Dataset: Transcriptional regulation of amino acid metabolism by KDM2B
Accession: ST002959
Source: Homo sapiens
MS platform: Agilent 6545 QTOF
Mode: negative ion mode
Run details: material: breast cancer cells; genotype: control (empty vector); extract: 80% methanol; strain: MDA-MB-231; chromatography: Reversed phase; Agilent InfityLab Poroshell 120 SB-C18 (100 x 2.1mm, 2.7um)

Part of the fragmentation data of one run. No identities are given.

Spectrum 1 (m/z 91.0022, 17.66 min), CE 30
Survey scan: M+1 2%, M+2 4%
mass/charge | rel_int
72.0892 | 100
66.8180 | 80
56.5450 | 59

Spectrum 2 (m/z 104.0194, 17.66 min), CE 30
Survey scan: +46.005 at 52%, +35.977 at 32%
mass/charge | rel_int
70.7260 | 100
97.7163 | 46
80.5983 | 30
68.9454 | 26

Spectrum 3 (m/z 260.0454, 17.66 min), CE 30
mass/charge | rel_int
130.0167 | 100
129.0199 | 59
217.0328 | 29
131.0124 | 28
243.0307 | 14
218.0312 | 10
260.0465 | 9
216.0383 | 8
242.0351 | 7
128.0234 | 4

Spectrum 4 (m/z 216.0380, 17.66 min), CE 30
mass/charge | rel_int
216.0386 | 100
171.0303 | 54
143.0348 | 15
86.0085 | 12
199.0224 | 6
170.0334 | 5
197.0033 | 5
176.9949 | 5
152.9960 | 5
87.0052 | 4
85.0125 | 4
133.0091 | 2
113.0031 | 2
157.8622 | 2

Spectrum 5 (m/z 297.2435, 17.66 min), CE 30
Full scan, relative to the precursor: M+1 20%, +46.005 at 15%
mass/charge | rel_int
297.2440 | 100
59.0125 | 38
225.2211 | 17
112.9849 | 9
71.0123 | 8
253.2537 | 8
256.9872 | 7
279.2364 | 5
276.9885 | 5
236.9970 | 3
237.2221 | 3
174.8855 | 3
164.9958 | 3
280.3417 | 3

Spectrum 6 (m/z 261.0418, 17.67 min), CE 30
mass/charge | rel_int
130.0167 | 100
131.0123 | 60
218.0310 | 27
129.0199 | 26
217.0330 | 17
261.0437 | 11
243.0307 | 10
244.0258 | 9

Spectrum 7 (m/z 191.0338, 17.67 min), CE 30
mass/charge | rel_int
102.9473 | 100
146.9373 | 34
58.9932 | 10
170.9855 | 5
87.9238 | 5
103.9191 | 5

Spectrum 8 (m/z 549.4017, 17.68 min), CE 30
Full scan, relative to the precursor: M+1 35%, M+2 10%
mass/charge | rel_int
503.3925 | 100
504.4015 | 33
100.0249 | 23
134.0335 | 21

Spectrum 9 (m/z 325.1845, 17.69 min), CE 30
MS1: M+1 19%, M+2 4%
mass/charge | rel_int
325.1832 | 100
183.0091 | 1

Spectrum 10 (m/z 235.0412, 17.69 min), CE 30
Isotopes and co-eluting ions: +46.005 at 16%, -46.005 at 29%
mass/charge | rel_int
102.9998 | 100
189.0363 | 75
188.0393 | 37
218.0320 | 33
217.0327 | 27
214.9947 | 27
102.0037 | 15
235.0435 | 15
194.9863 | 15
89.0034 | 15
159.0066 | 11
170.9858 | 11
151.0000 | 10
145.0285 | 7

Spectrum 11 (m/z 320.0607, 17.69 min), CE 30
mass/charge | rel_int
175.0191 | 100
174.0244 | 87
302.0496 | 79
188.0392 | 59
189.0359 | 47
131.0122 | 41
288.0340 | 40
130.0153 | 21
214.9943 | 20
194.9863 | 19
301.0572 | 19
303.0489 | 18
276.0551 | 17
144.0314 | 15

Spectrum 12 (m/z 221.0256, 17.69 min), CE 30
mass/charge | rel_int
175.0187 | 100
174.0235 | 36
185.8741 | 31
89.0034 | 23
131.0120 | 17
145.0281 | 15
154.9916 | 9
191.0141 | 9
144.0314 | 7
184.8784 | 7
177.8445 | 7
130.0167 | 6
58.9931 | 6
137.0020 | 5

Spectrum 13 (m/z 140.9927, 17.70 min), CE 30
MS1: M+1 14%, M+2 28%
mass/charge | rel_int
71.2011 | 100
97.7199 | 99
134.6938 | 62
84.7581 | 57
87.0368 | 54
96.1512 | 47

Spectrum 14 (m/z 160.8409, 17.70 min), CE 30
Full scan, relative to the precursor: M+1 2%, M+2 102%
mass/charge | rel_int
160.8404 | 100
132.9801 | 7
116.9276 | 6
105.0159 | 4
131.9835 | 3
120.9890 | 3
142.9246 | 2
146.9593 | 2
99.0444 | 1
140.9963 | 1
148.9289 | 1

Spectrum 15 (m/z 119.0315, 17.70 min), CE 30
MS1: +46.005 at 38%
mass/charge | rel_int
72.9331 | 100
83.6471 | 90
68.8738 | 81
77.6496 | 79

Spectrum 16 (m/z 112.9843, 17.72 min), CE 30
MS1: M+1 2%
mass/charge | rel_int
68.9944 | 100
112.9838 | 4

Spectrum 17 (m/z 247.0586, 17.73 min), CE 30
mass/charge | rel_int
247.0584 | 100
202.0176 | 84
174.0224 | 58
201.0220 | 45
173.0273 | 34
226.9919 | 15
176.9972 | 15
218.0306 | 12
219.0267 | 12
102.0037 | 11
102.9998 | 10
101.0210 | 10
220.0296 | 10
87.0052 | 9

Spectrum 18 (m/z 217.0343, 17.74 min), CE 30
mass/charge | rel_int
217.0330 | 100
172.0275 | 51
171.0305 | 17
144.0314 | 14
86.0087 | 7
87.0051 | 7
143.0350 | 4
200.0195 | 3
174.0418 | 2
199.0224 | 2
152.9960 | 2

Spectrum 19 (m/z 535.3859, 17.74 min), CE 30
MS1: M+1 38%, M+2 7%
mass/charge | rel_int
489.3800 | 100
490.3871 | 23
94.9789 | 19
454.3798 | 4

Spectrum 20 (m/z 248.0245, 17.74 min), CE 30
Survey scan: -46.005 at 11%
mass/charge | rel_int
202.0197 | 100
174.0242 | 73
203.0145 | 62
175.0192 | 45
201.0218 | 20
173.0270 | 19
103.0005 | 16
220.0295 | 15
218.0311 | 12
219.0248 | 11
221.0263 | 11
112.9837 | 9
228.9902 | 8
102.0037 | 8

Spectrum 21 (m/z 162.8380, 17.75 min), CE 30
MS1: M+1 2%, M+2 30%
mass/charge | rel_int
162.8381 | 100
118.9906 | 19
89.0042 | 4
142.9911 | 4
92.9939 | 4
131.0124 | 3
116.9994 | 3
130.0153 | 2
144.0314 | 1
80.9391 | 1
108.0665 | 1

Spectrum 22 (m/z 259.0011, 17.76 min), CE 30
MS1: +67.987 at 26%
mass/charge | rel_int
129.0200 | 100
130.0155 | 85
146.9373 | 42
174.9977 | 38
216.0385 | 24
154.9919 | 24
217.0339 | 23
128.0238 | 21
242.0352 | 15
102.9473 | 14
195.0044 | 9
192.9900 | 7
218.9870 | 6
241.0380 | 5

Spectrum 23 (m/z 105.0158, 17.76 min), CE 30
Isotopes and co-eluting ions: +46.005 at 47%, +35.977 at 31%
mass/charge | rel_int
71.4245 | 100
97.7181 | 48
87.1980 | 34
54.5934 | 32
62.3274 | 32
53.9833 | 32

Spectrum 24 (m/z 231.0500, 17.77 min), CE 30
mass/charge | rel_int
231.0516 | 100
115.9195 | 5
87.0050 | 5
99.9243 | 5
86.0083 | 4
187.8709 | 4
210.9993 | 3
190.9916 | 3
100.0249 | 3
144.9226 | 3
101.0210 | 2
185.8743 | 2
116.9274 | 2
147.0049 | 1

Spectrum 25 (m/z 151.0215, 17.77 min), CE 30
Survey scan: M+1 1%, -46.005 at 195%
mass/charge | rel_int
105.0159 | 100
131.0123 | 25
104.0194 | 17
130.0167 | 5
92.9276 | 4

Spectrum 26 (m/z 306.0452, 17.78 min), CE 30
mass/charge | rel_int
174.0222 | 100
175.0192 | 100
288.0340 | 73
287.0397 | 28
289.0331 | 21
131.0126 | 20
69.9059 | 17
130.0167 | 17
244.0254 | 16
262.0386 | 15
266.9885 | 13
173.0264 | 12
234.1851 | 12
145.0285 | 9

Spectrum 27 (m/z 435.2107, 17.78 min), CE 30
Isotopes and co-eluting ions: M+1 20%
mass/charge | rel_int
435.2106 | 100
266.9881 | 1
290.9869 | 1
220.8118 | 1
414.9836 | 1
288.0016 | 1
327.0039 | 1
168.1543 | 1
80.0229 | 1

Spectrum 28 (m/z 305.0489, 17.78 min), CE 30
mass/charge | rel_int
174.0223 | 100
287.0400 | 55
175.0194 | 45
288.0337 | 39
173.0274 | 38
262.0389 | 20
145.0288 | 18
130.0155 | 18
131.0128 | 17
244.9825 | 14
220.9831 | 12
264.9909 | 12
234.1845 | 11
181.0062 | 10

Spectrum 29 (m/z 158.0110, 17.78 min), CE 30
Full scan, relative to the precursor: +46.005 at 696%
mass/charge | rel_int
131.0124 | 100
130.0154 | 97
158.0105 | 24
114.9876 | 11
129.0201 | 10
102.9869 | 6
92.9939 | 6

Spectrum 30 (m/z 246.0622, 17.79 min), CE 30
mass/charge | rel_int
246.0632 | 100
201.0215 | 23
173.0270 | 22
180.9879 | 13
204.9886 | 12
218.0316 | 9
101.0210 | 8
226.9919 | 7
224.9972 | 6
200.0249 | 6
219.0300 | 6
176.9972 | 5
206.9875 | 5
217.0360 | 4

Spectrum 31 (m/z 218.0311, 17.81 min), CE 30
mass/charge | rel_int
218.0311 | 100
173.0226 | 35
172.0275 | 33
144.0314 | 10
145.0285 | 9
87.0053 | 7
171.0300 | 3
200.0187 | 2
86.0084 | 2
201.0160 | 2

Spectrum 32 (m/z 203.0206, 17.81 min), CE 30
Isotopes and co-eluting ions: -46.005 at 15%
mass/charge | rel_int
158.0109 | 100
157.0152 | 33
130.0167 | 17
129.0199 | 6

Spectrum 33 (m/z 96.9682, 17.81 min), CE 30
mass/charge | rel_int
78.9574 | 100

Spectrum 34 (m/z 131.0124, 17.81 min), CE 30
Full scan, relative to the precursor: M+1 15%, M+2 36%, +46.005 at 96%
mass/charge | rel_int
131.0124 | 100
86.2854 | 72
97.7199 | 67
59.8051 | 61
87.8746 | 61
72.9308 | 60
52.7698 | 59

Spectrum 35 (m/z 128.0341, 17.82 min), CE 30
mass/charge | rel_int
128.0345 | 100
71.6627 | 36
97.7190 | 32
83.2502 | 23
96.4389 | 21
68.0352 | 20

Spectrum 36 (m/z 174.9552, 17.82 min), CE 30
mass/charge | rel_int
146.9609 | 100
174.9554 | 14
160.9757 | 11
118.9648 | 9
154.9916 | 8
111.0053 | 5

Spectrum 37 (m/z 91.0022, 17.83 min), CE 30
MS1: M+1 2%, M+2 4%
mass/charge | rel_int
72.9343 | 100
53.1787 | 80
65.2080 | 79
60.4583 | 77
57.4858 | 77

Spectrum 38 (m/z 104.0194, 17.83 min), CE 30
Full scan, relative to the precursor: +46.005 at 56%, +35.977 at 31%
mass/charge | rel_int
70.7260 | 100
97.7181 | 70
95.9280 | 49
50.7010 | 49
66.3137 | 46

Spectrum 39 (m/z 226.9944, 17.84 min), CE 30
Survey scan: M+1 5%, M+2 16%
mass/charge | rel_int
142.9909 | 100
162.9977 | 95
186.9990 | 27
130.9825 | 13
158.9780 | 13
226.9952 | 13
207.0045 | 13
178.9928 | 5
183.8763 | 5
181.0085 | 5
128.0400 | 4

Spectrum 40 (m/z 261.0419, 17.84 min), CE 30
mass/charge | rel_int
130.0154 | 100
131.0124 | 64
129.0199 | 27
218.0311 | 27
217.0331 | 18
243.0309 | 11
261.0398 | 10
244.0257 | 9

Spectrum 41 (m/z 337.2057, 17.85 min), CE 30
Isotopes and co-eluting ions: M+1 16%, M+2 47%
mass/charge | rel_int
337.2034 | 100
96.9583 | 4
232.9824 | 3
213.0137 | 2
256.9833 | 2
316.9819 | 2
276.9928 | 1
296.9963 | 1
193.0078 | 1
146.9373 | 1
220.9831 | 1
280.2928 | 1
166.9918 | 1
237.0004 | 1

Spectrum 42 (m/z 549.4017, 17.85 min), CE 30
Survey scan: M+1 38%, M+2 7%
mass/charge | rel_int
503.3907 | 100
504.3907 | 23
310.8264 | 19
114.8426 | 16

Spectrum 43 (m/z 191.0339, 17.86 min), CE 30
mass/charge | rel_int
102.9473 | 100
146.9373 | 33
58.9932 | 10
170.9857 | 5
103.9191 | 5
87.9238 | 5

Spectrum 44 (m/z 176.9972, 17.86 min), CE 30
mass/charge | rel_int
113.0009 | 100
92.9948 | 88
132.0123 | 32
131.0139 | 31
141.8674 | 12
145.0285 | 12
129.9985 | 11
156.9910 | 10
62.9874 | 9
144.0314 | 7
147.9017 | 6
112.0577 | 6

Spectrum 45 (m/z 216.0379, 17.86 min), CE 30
mass/charge | rel_int
216.0385 | 100
171.0305 | 50
143.0348 | 13
86.0085 | 10
152.9960 | 7
197.0033 | 6
199.0251 | 6
87.0052 | 4
170.0334 | 4
176.9972 | 3
194.9863 | 3
133.0091 | 2
85.0125 | 2
111.0075 | 2

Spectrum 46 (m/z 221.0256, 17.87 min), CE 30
mass/charge | rel_int
175.0189 | 100
185.8743 | 42
174.0241 | 35
89.0036 | 21
145.0285 | 17
131.0122 | 17
184.8784 | 17
154.9916 | 11
177.8445 | 11
191.0141 | 7
176.0185 | 6
173.0249 | 6
103.9191 | 6
144.0314 | 5

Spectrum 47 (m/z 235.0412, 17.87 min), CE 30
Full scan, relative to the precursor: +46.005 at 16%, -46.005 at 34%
mass/charge | rel_int
102.9998 | 100
189.0362 | 85
188.0396 | 40
218.0320 | 35
217.0360 | 32
214.9939 | 30
194.9862 | 20
170.9858 | 16
89.0034 | 15
102.0037 | 14
151.0000 | 13
159.0085 | 11
104.0196 | 11
174.0244 | 11

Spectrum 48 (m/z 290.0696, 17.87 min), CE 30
mass/charge | rel_int
145.0286 | 100
144.0315 | 71
131.0125 | 62
130.0154 | 53
246.0632 | 22
186.9973 | 22
247.0586 | 16
207.0045 | 11
228.9902 | 9
159.0446 | 9
129.0199 | 8
244.0294 | 7
143.0349 | 7
158.0467 | 7

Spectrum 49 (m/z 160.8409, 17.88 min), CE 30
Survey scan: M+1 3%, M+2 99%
mass/charge | rel_int
160.8404 | 100
132.9801 | 7
116.9275 | 5
131.9835 | 4
99.0435 | 2
115.0191 | 2
87.0060 | 2
105.0159 | 1
140.9963 | 1
131.0124 | 1
142.9246 | 1
146.9593 | 1
104.0196 | 1
110.8568 | 1

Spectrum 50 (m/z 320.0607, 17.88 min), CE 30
mass/charge | rel_int
175.0195 | 100
302.0500 | 91
174.0242 | 81
189.0363 | 65
188.0391 | 58
131.0124 | 35
303.0489 | 35
288.0340 | 33
301.0572 | 27
130.0167 | 27
214.9943 | 25
276.0551 | 22
277.0497 | 17
173.0271 | 16

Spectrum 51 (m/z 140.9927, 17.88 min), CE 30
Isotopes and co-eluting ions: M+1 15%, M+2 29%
mass/charge | rel_int
72.9367 | 100
50.5848 | 85
67.6462 | 80

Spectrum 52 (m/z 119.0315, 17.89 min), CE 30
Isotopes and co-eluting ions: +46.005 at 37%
mass/charge | rel_int
70.4784 | 100
97.7181 | 75
50.9974 | 27
66.2098 | 25
70.9658 | 24

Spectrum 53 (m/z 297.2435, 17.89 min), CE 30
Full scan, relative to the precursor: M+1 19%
mass/charge | rel_int
297.2441 | 100
253.2537 | 50
279.2312 | 9
71.0487 | 5
256.9833 | 5
254.2582 | 4
276.9885 | 3
112.9849 | 3

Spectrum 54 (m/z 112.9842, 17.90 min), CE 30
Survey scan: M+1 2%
mass/charge | rel_int
68.9943 | 100
112.9838 | 5
72.1427 | 4

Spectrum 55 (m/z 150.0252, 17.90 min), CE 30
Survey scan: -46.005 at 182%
mass/charge | rel_int
105.0158 | 100
104.0196 | 61
131.0125 | 32
130.0167 | 20
77.0399 | 6
120.0828 | 6
125.1384 | 5
116.9706 | 5
61.0549 | 5
83.0531 | 5

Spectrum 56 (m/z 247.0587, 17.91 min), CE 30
mass/charge | rel_int
247.0584 | 100
202.0173 | 72
174.0224 | 47
201.0216 | 44
173.0271 | 30
226.9919 | 14
219.0288 | 13
101.0210 | 12
218.0320 | 11
220.0296 | 9
176.9972 | 8
102.0037 | 8
102.9998 | 7
217.0330 | 6

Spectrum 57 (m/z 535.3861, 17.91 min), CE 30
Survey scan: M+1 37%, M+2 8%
mass/charge | rel_int
489.3799 | 100
94.9789 | 19
490.3853 | 18
522.9943 | 4

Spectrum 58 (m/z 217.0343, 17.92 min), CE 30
mass/charge | rel_int
217.0330 | 100
172.0275 | 55
171.0305 | 18
144.0315 | 16
86.0085 | 6
87.0051 | 5
143.0354 | 4
200.0202 | 4

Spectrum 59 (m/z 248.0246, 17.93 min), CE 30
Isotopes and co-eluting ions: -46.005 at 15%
mass/charge | rel_int
202.0198 | 100
174.0243 | 77
203.0145 | 64
175.0194 | 40
102.9999 | 17
173.0266 | 15
112.9850 | 15
219.0260 | 14
201.0213 | 14
218.0313 | 14
220.0289 | 14
228.9902 | 8
217.0330 | 8
221.0267 | 7

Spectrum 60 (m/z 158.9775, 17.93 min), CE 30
mass/charge | rel_int
131.0122 | 100
130.0165 | 39
114.9874 | 10
102.9878 | 7

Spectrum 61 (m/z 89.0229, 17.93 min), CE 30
mass/charge | rel_int
89.0227 | 100
56.5273 | 13
76.4475 | 12
79.9835 | 11
55.2859 | 11

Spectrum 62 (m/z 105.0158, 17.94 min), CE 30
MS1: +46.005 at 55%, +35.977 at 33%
mass/charge | rel_int
71.9495 | 100
92.9208 | 65

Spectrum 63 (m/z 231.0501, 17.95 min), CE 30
mass/charge | rel_int
231.0516 | 100
87.0053 | 5
86.0085 | 5
115.9194 | 4
100.0251 | 4
101.0210 | 4
187.8709 | 3
210.9993 | 3
190.9916 | 3
144.9226 | 2
143.9511 | 2
71.8760 | 2
186.9340 | 2
116.9262 | 2

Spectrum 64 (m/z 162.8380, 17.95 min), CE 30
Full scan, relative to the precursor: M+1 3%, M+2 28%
mass/charge | rel_int
162.8381 | 100
118.9908 | 17
89.0036 | 5
142.9911 | 5
92.9947 | 4
131.0124 | 3
130.0153 | 2
116.9982 | 1
88.0075 | 1
145.0269 | 1
54.8931 | 1
58.9712 | 1

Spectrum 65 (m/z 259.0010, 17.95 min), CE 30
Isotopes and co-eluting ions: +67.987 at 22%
mass/charge | rel_int
129.0199 | 100
130.0167 | 72
174.9973 | 48
146.9373 | 39
154.9914 | 24
216.0387 | 20
128.0233 | 17
217.0332 | 14
102.9473 | 14
242.0350 | 12
195.0044 | 9
131.0124 | 7
238.9959 | 7
192.9900 | 6

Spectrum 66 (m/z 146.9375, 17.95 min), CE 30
mass/charge | rel_int
102.9473 | 100
107.0571 | 49
64.0174 | 47

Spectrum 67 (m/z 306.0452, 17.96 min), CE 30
mass/charge | rel_int
175.0192 | 100
174.0242 | 92
288.0337 | 69
289.0319 | 27
287.0390 | 23
131.0120 | 20
262.0388 | 17
173.0271 | 16
266.9858 | 15
234.1878 | 14
145.0285 | 13
244.0258 | 12
130.0167 | 12
263.0353 | 7

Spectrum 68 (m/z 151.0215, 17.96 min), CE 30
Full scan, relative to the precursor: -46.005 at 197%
mass/charge | rel_int
105.0158 | 100
131.0122 | 24
104.0195 | 20
130.0167 | 7
92.9276 | 5

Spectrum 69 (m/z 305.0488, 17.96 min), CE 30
mass/charge | rel_int
174.0242 | 100
287.0393 | 52
175.0193 | 42
288.0334 | 40
173.0270 | 34
145.0278 | 21
131.0123 | 15
130.0163 | 15
262.0370 | 13
234.1873 | 12
261.0408 | 12
244.9831 | 11
144.0314 | 10
220.9831 | 10

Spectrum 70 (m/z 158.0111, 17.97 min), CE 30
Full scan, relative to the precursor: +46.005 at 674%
mass/charge | rel_int
131.0123 | 100
130.0153 | 90
158.0109 | 26
114.9874 | 14
129.0202 | 10
102.9879 | 5
92.9939 | 4

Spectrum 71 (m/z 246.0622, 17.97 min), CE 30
mass/charge | rel_int
246.0632 | 100
201.0218 | 22
173.0271 | 15
180.9878 | 11
204.9882 | 8
218.0311 | 7
226.9919 | 7
176.9972 | 6
101.0210 | 6
217.0330 | 5
206.9875 | 5
224.9940 | 5
200.0249 | 4
87.0052 | 4

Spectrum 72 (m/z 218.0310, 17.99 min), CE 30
mass/charge | rel_int
218.0311 | 100
172.0275 | 40
173.0226 | 37
144.0315 | 13
145.0285 | 10
87.0052 | 7
171.0303 | 3
86.0085 | 2
200.0195 | 2
201.0160 | 2
143.0349 | 2

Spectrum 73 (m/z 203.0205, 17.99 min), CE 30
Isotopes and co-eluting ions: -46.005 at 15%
mass/charge | rel_int
158.0109 | 100
157.0152 | 34
130.0167 | 17
129.0199 | 7

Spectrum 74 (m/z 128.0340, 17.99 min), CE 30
mass/charge | rel_int
128.0345 | 100
71.6621 | 55
97.7172 | 33
60.1050 | 25
97.1616 | 25
51.1217 | 25
80.9944 | 24
75.2360 | 21

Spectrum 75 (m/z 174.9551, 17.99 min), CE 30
mass/charge | rel_int
146.9594 | 100
160.9759 | 11
174.9560 | 11
118.9648 | 8
154.9919 | 8
111.0053 | 5

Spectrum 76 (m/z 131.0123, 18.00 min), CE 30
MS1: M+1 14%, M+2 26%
mass/charge | rel_int
131.0124 | 100
80.8798 | 76
65.5580 | 65
92.3213 | 63
61.8282 | 62
127.1976 | 61

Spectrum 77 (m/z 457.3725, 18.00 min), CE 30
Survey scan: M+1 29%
mass/charge | rel_int
457.3707 | 100
385.3157 | 58
331.2685 | 24
313.2571 | 21
367.3058 | 10
295.2460 | 8
386.3148 | 7
332.2724 | 3
314.2580 | 2

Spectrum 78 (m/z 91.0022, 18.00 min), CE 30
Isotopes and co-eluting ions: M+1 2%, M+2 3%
mass/charge | rel_int
72.0904 | 100
85.9465 | 64
52.9408 | 60

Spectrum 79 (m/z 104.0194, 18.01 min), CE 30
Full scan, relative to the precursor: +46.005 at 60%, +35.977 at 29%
mass/charge | rel_int
87.2977 | 100
64.5685 | 96
97.7172 | 95
91.3630 | 83

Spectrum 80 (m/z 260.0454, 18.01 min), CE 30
mass/charge | rel_int
130.0167 | 100
129.0199 | 60
131.0123 | 29
217.0330 | 27
243.0310 | 12
216.0383 | 10
218.0308 | 9
260.0465 | 8
242.0348 | 7
128.0236 | 5
174.9967 | 5
154.9917 | 4

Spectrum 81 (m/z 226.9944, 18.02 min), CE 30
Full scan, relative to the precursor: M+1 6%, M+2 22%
mass/charge | rel_int
162.9978 | 100
142.9910 | 98
186.9992 | 30
207.0045 | 16
158.9780 | 14
226.9952 | 13
166.9918 | 11
130.9825 | 7
92.9939 | 6

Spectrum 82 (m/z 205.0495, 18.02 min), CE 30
mass/charge | rel_int
159.0085 | 100
158.0110 | 29
131.0124 | 21
130.0154 | 8

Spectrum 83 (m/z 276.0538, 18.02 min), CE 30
mass/charge | rel_int
131.0123 | 100
130.0153 | 70
145.0284 | 48
144.0314 | 33
232.0474 | 28
233.0430 | 16
276.0548 | 10
258.0415 | 8
129.0197 | 8
231.0516 | 7
192.9901 | 7
244.0289 | 4

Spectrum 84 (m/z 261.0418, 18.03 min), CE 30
mass/charge | rel_int
130.0167 | 100
131.0123 | 63
129.0199 | 26
218.0309 | 26
217.0327 | 16
261.0434 | 10
243.0307 | 9
244.0289 | 9

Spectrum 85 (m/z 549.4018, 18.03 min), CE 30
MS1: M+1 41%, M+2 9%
mass/charge | rel_int
503.3888 | 100
108.9952 | 21
194.2293 | 18
87.0314 | 17
61.0395 | 17

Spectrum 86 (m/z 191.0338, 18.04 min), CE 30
mass/charge | rel_int
102.9473 | 100
146.9372 | 36
58.9932 | 10
170.9858 | 6
103.9190 | 5
160.8405 | 5
87.9239 | 5
111.0072 | 4

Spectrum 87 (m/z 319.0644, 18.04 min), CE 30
mass/charge | rel_int
174.0222 | 100
301.0518 | 70
188.0399 | 69
175.0200 | 57
214.9945 | 52
302.0498 | 47
173.0270 | 41
189.0364 | 36
298.9919 | 32
278.9843 | 29
288.0340 | 28
287.0397 | 27
194.9863 | 26
187.0432 | 26

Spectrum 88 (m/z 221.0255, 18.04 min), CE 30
mass/charge | rel_int
175.0187 | 100
185.8740 | 46
174.0236 | 38
89.0034 | 30
131.0122 | 27
145.0287 | 18
176.0185 | 12
184.8784 | 11
191.0141 | 10
154.9916 | 10
177.8445 | 9
130.0167 | 9
144.0314 | 8
113.0008 | 8

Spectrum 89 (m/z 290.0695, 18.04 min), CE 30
mass/charge | rel_int
145.0285 | 100
144.0315 | 78
131.0125 | 66
130.0155 | 50
246.0634 | 24
186.9973 | 23
247.0593 | 14
159.0449 | 13
207.0045 | 11
143.0349 | 9
258.0455 | 9
158.0467 | 8
228.9902 | 7
70.9352 | 7

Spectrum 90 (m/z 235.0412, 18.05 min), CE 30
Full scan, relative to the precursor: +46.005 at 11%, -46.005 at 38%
mass/charge | rel_int
102.9997 | 100
189.0361 | 90
218.0310 | 42
188.0397 | 39
214.9942 | 34
217.0332 | 27
194.9863 | 18
102.0037 | 17
151.0000 | 15
170.9858 | 15
89.0034 | 15
145.0285 | 11
131.0124 | 10
159.0085 | 10

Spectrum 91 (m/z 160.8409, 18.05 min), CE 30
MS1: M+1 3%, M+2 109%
mass/charge | rel_int
160.8404 | 100
132.9798 | 9
116.9274 | 8
131.9835 | 4
105.0159 | 3
142.9246 | 3
120.9890 | 2
130.0153 | 2
101.0229 | 2
129.0185 | 1
